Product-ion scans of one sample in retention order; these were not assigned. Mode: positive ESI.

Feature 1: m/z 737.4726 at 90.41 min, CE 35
661.518 (100), 719.690 (45), 719.019 (32), 590.406 (25), 693.536 (22), 519.447 (18), 632.296 (18), 715.587 (17), 239.194 (14), 581.509 (14), 701.076 (13), 337.033 (13), 720.654 (13), 564.411 (12), 653.915 (12), 677.892 (12), 532.497 (11), 488.273 (11), 435.227 (10), 475.018 (10), 221.232 (10), 524.213 (10)

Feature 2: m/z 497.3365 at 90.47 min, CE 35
479.444 (100), 185.021 (33)

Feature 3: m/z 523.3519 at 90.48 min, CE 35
185.032 (100), 505.405 (72)

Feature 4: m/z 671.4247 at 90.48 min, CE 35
529.499 (100), 313.299 (59), 511.450 (34), 453.377 (19), 273.137 (17), 493.425 (13), 528.860 (10), 653.586 (10), 255.243 (9), 652.759 (7), 423.410 (4), 297.191 (4), 611.375 (4)

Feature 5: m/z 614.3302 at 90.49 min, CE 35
595.466 (100), 596.456 (91), 577.425 (27), 553.408 (24), 568.695 (20), 367.338 (18), 441.363 (17), 567.507 (16), 583.044 (16), 597.419 (13), 483.269 (13), 569.713 (12), 579.370 (10), 423.656 (9), 351.351 (9), 229.237 (9), 207.251 (8), 447.267 (8), 405.494 (8), 425.205 (7), 587.432 (7), 475.525 (7)

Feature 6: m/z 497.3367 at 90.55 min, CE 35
479.411 (100), 185.020 (36)

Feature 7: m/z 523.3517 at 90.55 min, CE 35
184.996 (100), 505.549 (62), 504.845 (6)

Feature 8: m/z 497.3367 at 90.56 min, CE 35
480.422 (100), 479.455 (82), 185.112 (52), 186.084 (6)

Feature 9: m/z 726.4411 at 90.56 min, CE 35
529.579 (100), 707.694 (83), 708.560 (51), 691.369 (32), 684.862 (27), 709.425 (23), 465.394 (22), 665.646 (20), 461.009 (20), 480.550 (19), 483.396 (18), 663.324 (18), 285.318 (17), 549.385 (16), 624.689 (16), 500.474 (14), 442.048 (14), 401.222 (14), 284.279 (14), 423.148 (14), 250.952 (13), 526.448 (13)

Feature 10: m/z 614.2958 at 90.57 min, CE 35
595.550 (100), 596.460 (68), 553.448 (29), 597.228 (20), 521.295 (18), 567.724 (16), 554.488 (15), 515.590 (15), 425.202 (14), 307.993 (12), 555.428 (12), 482.943 (10), 577.559 (10), 497.571 (10), 525.644 (9), 221.128 (9), 578.494 (9), 569.661 (9), 382.144 (9), 383.435 (9), 541.349 (9), 568.434 (8)

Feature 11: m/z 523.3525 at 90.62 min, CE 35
185.028 (100), 505.418 (75)

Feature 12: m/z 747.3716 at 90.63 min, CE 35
728.788 (100), 679.533 (82), 729.561 (80), 507.382 (56), 547.260 (37), 435.423 (32), 519.440 (32), 571.273 (32), 497.111 (30), 584.521 (27), 603.409 (25), 687.646 (25), 703.366 (24), 730.478 (23), 452.108 (22), 646.467 (21), 469.512 (21), 677.882 (18), 689.701 (18), 505.265 (18), 619.209 (17), 437.279 (17)

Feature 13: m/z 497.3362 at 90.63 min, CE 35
480.439 (100), 479.423 (77), 185.012 (46), 186.091 (9)

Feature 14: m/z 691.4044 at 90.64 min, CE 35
529.474 (100), 673.446 (52), 511.309 (31), 631.204 (28), 672.592 (20), 501.518 (11), 519.443 (11), 655.251 (11), 527.436 (11), 419.510 (10), 461.351 (10), 682.435 (10), 441.323 (9), 647.202 (9), 547.486 (9), 503.202 (8), 625.506 (8), 549.381 (7), 493.409 (7), 599.286 (7), 557.309 (7), 487.468 (6)

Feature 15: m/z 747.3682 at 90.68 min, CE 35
507.425 (100), 728.954 (89), 497.196 (61), 729.704 (41), 679.395 (32), 701.526 (28), 687.373 (27), 641.542 (22), 669.528 (21), 584.513 (21), 437.919 (19), 704.404 (18), 684.943 (17), 634.680 (17), 458.709 (17), 703.668 (16), 605.486 (15), 578.547 (14), 525.577 (14), 395.423 (13), 617.710 (13), 495.293 (13)

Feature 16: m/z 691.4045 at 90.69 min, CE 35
529.370 (100), 673.457 (68), 511.362 (30), 631.296 (14), 599.370 (12), 419.445 (12), 547.456 (10), 557.265 (9), 655.361 (9), 672.726 (7), 227.218 (7), 527.182 (6), 307.216 (6), 627.706 (6), 367.366 (5), 545.675 (5), 417.684 (5), 427.452 (5), 619.498 (5), 267.188 (5), 501.480 (5), 386.219 (5)

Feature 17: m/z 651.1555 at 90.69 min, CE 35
271.069 (100), 519.257 (59), 565.213 (9), 633.542 (7), 433.205 (5), 632.507 (5), 475.180 (4)

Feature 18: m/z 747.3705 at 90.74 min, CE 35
507.280 (100), 729.550 (86), 679.613 (45), 728.480 (41), 710.420 (29), 497.358 (27), 492.651 (24), 547.412 (19), 475.511 (17), 584.672 (17), 605.635 (16), 574.475 (15), 353.241 (15), 719.658 (14), 503.584 (14), 700.763 (14), 685.827 (13), 687.408 (13), 633.721 (13), 703.707 (13), 701.368 (12), 650.528 (12)

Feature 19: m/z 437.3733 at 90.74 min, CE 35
419.426 (100), 402.334 (85), 420.447 (56), 384.428 (23), 385.373 (12), 367.411 (7), 403.417 (4)

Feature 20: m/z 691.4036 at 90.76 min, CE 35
529.490 (100), 673.439 (34), 511.329 (26), 631.415 (12), 655.567 (12), 672.547 (11), 547.682 (9), 501.343 (9), 637.394 (7), 659.178 (6), 599.393 (6), 461.118 (6), 493.418 (6), 535.464 (5), 431.465 (5), 299.121 (5), 419.446 (4), 349.386 (4)

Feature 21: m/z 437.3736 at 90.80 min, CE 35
419.426 (100), 402.411 (99), 420.376 (64), 384.410 (26), 385.417 (12)

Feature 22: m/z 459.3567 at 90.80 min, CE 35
441.445 (100), 269.113 (30), 427.220 (26), 440.519 (21), 385.102 (18), 315.169 (16), 401.476 (15), 309.278 (14), 209.117 (13), 423.394 (11), 311.351 (11), 270.105 (10), 329.330 (9), 371.359 (9), 383.340 (8), 397.230 (8), 290.201 (8), 365.396 (8), 436.858 (7), 399.198 (6), 325.181 (6), 251.167 (6)

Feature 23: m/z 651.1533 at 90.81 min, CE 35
271.103 (100), 519.161 (55), 433.163 (6), 633.555 (6), 493.391 (6), 565.072 (5), 632.444 (5)

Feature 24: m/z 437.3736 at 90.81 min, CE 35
419.444 (100), 420.391 (93), 402.458 (79), 403.443 (31), 421.429 (22), 367.404 (6)

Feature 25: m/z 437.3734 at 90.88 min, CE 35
419.421 (100), 402.353 (90), 420.474 (62), 384.373 (22), 385.475 (13), 367.300 (6)

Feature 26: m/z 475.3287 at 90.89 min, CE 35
457.481 (100), 439.402 (80), 456.709 (42), 419.189 (36), 421.433 (35), 429.135 (23), 205.091 (15), 459.384 (14), 271.040 (14), 214.995 (13), 417.500 (12), 415.275 (12), 201.127 (10), 347.383 (10), 401.325 (9), 375.438 (9), 265.817 (9), 466.211 (8), 261.204 (8), 303.283 (8), 409.046 (7), 321.056 (7)

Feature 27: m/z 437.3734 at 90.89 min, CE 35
419.389 (100), 420.407 (97), 402.368 (81), 403.400 (35), 421.454 (21), 385.383 (19), 384.416 (16), 367.349 (5), 386.410 (5)

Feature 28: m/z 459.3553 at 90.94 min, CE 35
441.415 (100), 427.235 (73), 315.247 (45), 290.289 (32), 442.461 (32), 269.263 (30), 440.428 (17), 271.033 (16), 255.260 (15), 413.387 (15), 428.276 (15), 431.481 (14), 417.261 (12), 299.255 (12), 429.414 (12), 436.467 (11), 385.213 (11), 438.956 (10), 378.345 (10), 395.129 (10), 384.181 (10), 287.220 (10)

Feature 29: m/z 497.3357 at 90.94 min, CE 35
479.395 (100), 185.054 (30)

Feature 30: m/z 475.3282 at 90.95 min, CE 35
457.191 (100), 439.414 (94), 421.437 (42), 205.072 (16), 419.302 (13), 339.385 (11), 375.370 (10), 363.324 (9), 459.193 (9), 215.267 (9), 431.384 (8), 187.166 (7), 271.250 (7), 253.129 (7), 438.402 (6), 223.229 (5), 414.946 (5), 443.274 (5), 371.294 (5), 413.718 (4), 293.002 (4)

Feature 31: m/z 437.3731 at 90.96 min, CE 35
419.413 (100), 420.401 (94), 402.423 (76), 403.431 (37), 421.372 (22), 385.445 (18), 384.403 (17), 367.374 (5), 386.437 (4)

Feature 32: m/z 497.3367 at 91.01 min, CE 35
479.394 (100), 185.049 (33)

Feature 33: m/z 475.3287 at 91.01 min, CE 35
457.423 (100), 439.401 (67), 421.322 (45), 419.300 (23), 324.849 (10), 215.154 (10), 429.429 (9), 339.402 (9), 465.934 (8), 393.187 (8), 271.082 (8), 383.346 (7), 375.289 (6), 459.359 (6), 363.250 (6), 205.189 (6), 345.096 (6), 365.350 (6), 466.660 (6), 458.359 (5), 223.251 (5), 413.507 (5)

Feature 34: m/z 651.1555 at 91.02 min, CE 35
271.040 (100), 519.184 (55), 565.101 (5), 633.581 (5), 632.566 (4), 433.054 (4), 493.478 (4)

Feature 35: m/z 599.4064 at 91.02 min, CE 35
507.376 (100), 581.535 (60), 221.115 (38), 580.864 (31), 563.420 (16), 391.349 (15), 427.292 (12), 553.339 (11), 364.070 (11), 299.208 (10), 525.615 (10), 281.336 (10), 203.119 (9), 207.261 (8), 489.501 (8), 582.430 (7), 237.254 (7), 441.423 (6), 359.323 (6), 571.372 (6), 423.365 (6), 415.379 (6)

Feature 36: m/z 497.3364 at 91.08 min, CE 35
479.434 (100), 185.073 (34)

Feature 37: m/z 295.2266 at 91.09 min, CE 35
277.173 (100)

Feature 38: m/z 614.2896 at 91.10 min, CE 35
596.455 (100), 595.382 (96), 597.507 (19), 570.275 (19), 552.599 (18), 554.456 (17), 577.491 (16), 553.495 (16), 361.271 (15), 571.390 (11), 353.225 (10), 598.407 (10), 483.072 (10), 460.266 (9), 542.116 (9), 485.451 (9), 525.386 (9), 317.107 (9), 241.142 (9), 537.573 (8), 540.447 (8), 567.617 (8)

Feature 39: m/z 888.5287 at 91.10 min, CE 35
631.274 (100), 659.643 (41), 632.598 (31), 529.417 (22), 869.958 (20), 843.721 (17), 725.673 (15), 575.459 (13), 870.682 (12), 469.452 (11), 395.955 (10), 653.637 (10), 497.358 (10), 829.659 (10), 655.240 (9), 673.453 (9), 753.538 (9), 660.642 (9), 477.198 (8), 715.544 (8), 851.505 (7), 691.534 (7)

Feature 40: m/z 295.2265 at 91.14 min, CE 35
277.179 (100)

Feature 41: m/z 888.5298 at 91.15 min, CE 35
631.509 (100), 659.617 (52), 673.685 (25), 843.629 (25), 870.728 (20), 660.452 (20), 869.776 (18), 725.554 (17), 470.376 (15), 694.147 (14), 852.895 (10), 573.270 (10), 632.617 (9), 754.502 (9), 715.652 (8), 851.732 (8), 557.459 (7), 543.423 (7), 865.399 (6), 637.321 (6), 853.551 (6), 809.822 (6)

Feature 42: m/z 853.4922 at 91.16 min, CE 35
835.633 (100), 834.859 (91), 807.488 (41), 523.372 (36), 691.295 (35), 545.712 (31), 795.767 (22), 599.631 (20), 619.387 (20), 665.539 (20), 339.229 (18), 817.535 (17), 307.363 (17), 578.259 (17), 609.322 (16), 527.673 (15), 683.575 (14), 648.700 (14), 563.745 (14), 381.199 (14), 718.643 (13), 767.967 (13)

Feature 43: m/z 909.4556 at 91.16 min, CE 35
697.433 (100), 631.476 (47), 890.665 (41), 891.468 (24), 646.538 (23), 737.461 (20), 808.110 (20), 747.436 (15), 629.944 (11), 627.487 (10), 749.561 (10), 859.880 (10), 613.157 (8), 785.202 (8), 550.285 (8), 559.690 (7), 555.710 (6), 621.260 (6), 725.569 (6), 597.819 (5), 850.739 (5), 757.769 (5)

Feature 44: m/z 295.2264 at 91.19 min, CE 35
277.197 (100)

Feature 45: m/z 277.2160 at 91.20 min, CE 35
259.170 (100), 235.163 (62), 241.297 (56), 165.120 (53), 179.200 (41), 148.999 (33), 207.098 (32), 231.291 (31), 163.159 (30), 135.039 (29), 161.157 (26), 121.006 (25), 221.151 (24), 175.058 (23), 147.083 (20), 95.057 (19), 217.191 (18), 185.194 (17), 171.167 (15), 177.078 (15), 193.101 (15), 173.047 (13)

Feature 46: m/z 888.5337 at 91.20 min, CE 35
631.327 (100), 659.495 (61), 869.617 (30), 529.520 (20), 753.311 (18), 469.319 (18), 870.694 (15), 673.496 (15), 660.623 (14), 799.657 (12), 575.720 (11), 851.149 (10), 729.838 (10), 761.323 (9), 725.684 (8), 571.373 (8), 451.433 (8), 829.700 (8), 577.640 (7), 511.066 (7), 497.392 (7), 815.386 (7)

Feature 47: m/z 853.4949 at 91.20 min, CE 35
834.775 (100), 835.638 (80), 738.411 (49), 737.520 (44), 455.329 (38), 797.293 (36), 645.661 (36), 807.952 (35), 809.254 (35), 431.718 (33), 679.490 (31), 543.255 (30), 749.353 (29), 333.161 (29), 678.372 (27), 836.336 (26), 729.773 (25), 675.630 (24), 553.552 (23), 667.778 (23), 708.298 (23), 755.377 (23)

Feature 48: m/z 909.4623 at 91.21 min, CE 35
697.358 (100), 891.500 (50), 630.999 (27), 631.617 (26), 747.508 (24), 778.890 (21), 671.414 (19), 890.431 (19), 527.554 (17), 576.695 (16), 794.592 (15), 768.772 (14), 657.727 (12), 877.484 (12), 686.817 (11), 738.368 (11), 646.534 (10), 469.144 (9), 615.531 (9), 863.798 (9), 832.735 (8), 846.714 (8)

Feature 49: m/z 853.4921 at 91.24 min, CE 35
834.954 (100), 796.797 (65), 796.142 (60), 691.347 (56), 821.614 (56), 604.564 (56), 823.558 (52), 527.293 (46), 597.299 (46), 563.763 (45), 403.179 (42), 557.212 (41), 737.831 (40), 835.900 (38), 681.146 (36), 601.722 (36), 718.921 (36), 500.607 (36), 674.197 (35), 517.223 (31), 627.493 (31), 469.481 (29)

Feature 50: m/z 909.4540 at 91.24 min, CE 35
697.432 (100), 631.617 (17), 891.281 (15), 892.098 (14), 630.922 (14), 747.512 (11), 584.875 (9), 775.304 (9), 738.999 (7), 746.561 (6), 873.580 (6), 863.554 (6), 890.461 (5), 787.475 (5), 745.377 (5), 678.752 (5), 731.495 (5), 851.014 (5), 687.507 (5), 524.730 (4), 808.275 (4), 490.435 (4)

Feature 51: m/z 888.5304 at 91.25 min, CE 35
529.477 (100), 673.513 (71), 871.535 (26), 632.277 (24), 691.505 (23), 870.675 (18), 853.918 (16), 844.393 (14), 530.349 (10), 655.500 (9), 835.523 (9), 631.088 (8), 660.604 (8), 511.138 (8), 473.391 (8), 717.790 (7), 845.872 (7), 335.234 (6), 322.169 (5), 627.632 (5), 852.834 (5), 456.743 (5)

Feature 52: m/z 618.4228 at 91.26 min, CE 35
600.605 (100), 599.561 (98), 582.498 (80), 581.616 (43), 525.475 (41), 221.178 (41), 573.514 (36), 427.859 (27), 255.210 (21), 601.603 (20), 225.112 (19), 414.479 (16), 392.302 (16), 273.132 (15), 567.532 (15), 259.239 (15), 286.302 (14), 313.264 (13), 374.458 (13), 417.509 (13), 409.363 (12), 429.219 (12)

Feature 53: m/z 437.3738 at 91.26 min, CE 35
419.367 (100), 402.355 (79), 420.406 (48), 384.400 (19), 385.413 (12), 367.398 (7)

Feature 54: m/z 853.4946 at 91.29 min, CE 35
795.803 (100), 575.382 (79), 836.428 (70), 835.677 (54), 739.166 (53), 622.628 (52), 666.771 (43), 574.523 (36), 679.653 (35), 728.481 (34), 837.300 (34), 823.710 (34), 824.352 (31), 809.844 (30), 564.558 (29), 727.540 (28), 818.474 (25), 767.477 (24), 584.761 (23), 531.512 (22), 691.652 (22), 720.830 (22)

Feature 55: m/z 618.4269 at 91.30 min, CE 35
600.435 (100), 599.511 (97), 582.495 (94), 573.496 (49), 409.420 (32), 571.357 (29), 383.323 (26), 601.349 (24), 525.333 (21), 347.419 (20), 581.709 (20), 313.231 (19), 360.394 (17), 273.288 (17), 255.252 (17), 221.222 (17), 574.534 (17), 349.283 (16), 364.264 (16), 572.393 (16), 247.223 (16), 270.097 (15)

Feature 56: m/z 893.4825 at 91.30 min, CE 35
681.458 (100), 615.471 (30), 731.541 (11)

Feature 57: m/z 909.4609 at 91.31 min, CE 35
697.437 (100), 698.381 (25), 631.356 (24), 891.856 (16), 632.531 (14), 603.161 (10), 808.015 (9), 863.666 (8), 747.501 (8), 892.626 (6), 825.772 (5), 716.068 (5), 739.352 (4), 514.240 (4)

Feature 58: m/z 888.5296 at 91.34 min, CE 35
673.517 (100), 529.540 (95), 632.066 (17), 871.688 (16), 835.637 (13), 853.461 (12), 687.217 (10), 691.590 (10), 870.485 (10), 530.639 (9), 547.340 (9), 690.688 (8), 456.531 (6), 759.529 (5), 659.252 (5), 831.599 (5), 655.192 (5), 633.573 (4), 733.610 (4), 637.726 (4), 716.764 (4)

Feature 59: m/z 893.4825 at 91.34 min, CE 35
681.446 (100), 615.447 (34), 731.490 (9), 519.417 (5)

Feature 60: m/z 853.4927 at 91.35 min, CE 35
835.742 (100), 796.292 (39), 759.503 (31), 797.276 (30), 549.663 (29), 748.369 (28), 836.770 (25), 621.603 (24), 720.195 (22), 692.054 (22), 783.948 (20), 569.828 (20), 739.495 (19), 725.527 (18), 793.690 (18), 826.461 (17), 837.632 (17), 315.392 (17), 765.907 (16), 677.949 (15), 471.335 (15), 727.806 (15)

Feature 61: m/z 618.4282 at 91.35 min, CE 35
600.575 (100), 599.595 (76), 582.288 (73), 525.413 (45), 573.468 (40), 221.182 (33), 571.503 (27), 373.266 (22), 255.286 (20), 409.259 (19), 543.512 (19), 427.354 (19), 225.172 (16), 347.415 (16), 233.033 (13), 567.511 (13), 360.206 (13), 601.572 (13), 277.258 (13), 209.116 (13), 249.316 (13), 333.219 (12)

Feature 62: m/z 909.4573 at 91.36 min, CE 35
697.416 (100), 631.281 (37), 698.464 (30), 891.765 (11), 632.362 (10), 747.350 (9), 892.730 (8), 776.201 (6), 873.989 (5), 546.084 (4), 829.644 (4)

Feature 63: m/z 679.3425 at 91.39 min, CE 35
660.537 (100), 661.492 (84), 401.131 (47), 425.250 (47), 649.286 (36), 426.295 (30), 535.595 (20), 618.942 (19), 619.696 (19), 647.604 (18), 462.503 (17), 593.797 (15), 515.338 (15), 434.456 (15), 451.453 (15), 518.396 (15), 581.739 (14), 663.621 (13), 538.214 (12), 617.605 (12), 543.623 (12), 397.407 (12)

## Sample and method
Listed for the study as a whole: Petroselinum crispum, blank sample
MS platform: LTQ-FT (Thermo Fisher Scientific)
Sample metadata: tissue: shoot; organism: Petroselinum crispum; treatment: cultivation shelf grown, 15N labeled
Project: LC-MS analysis of parsley
Accession: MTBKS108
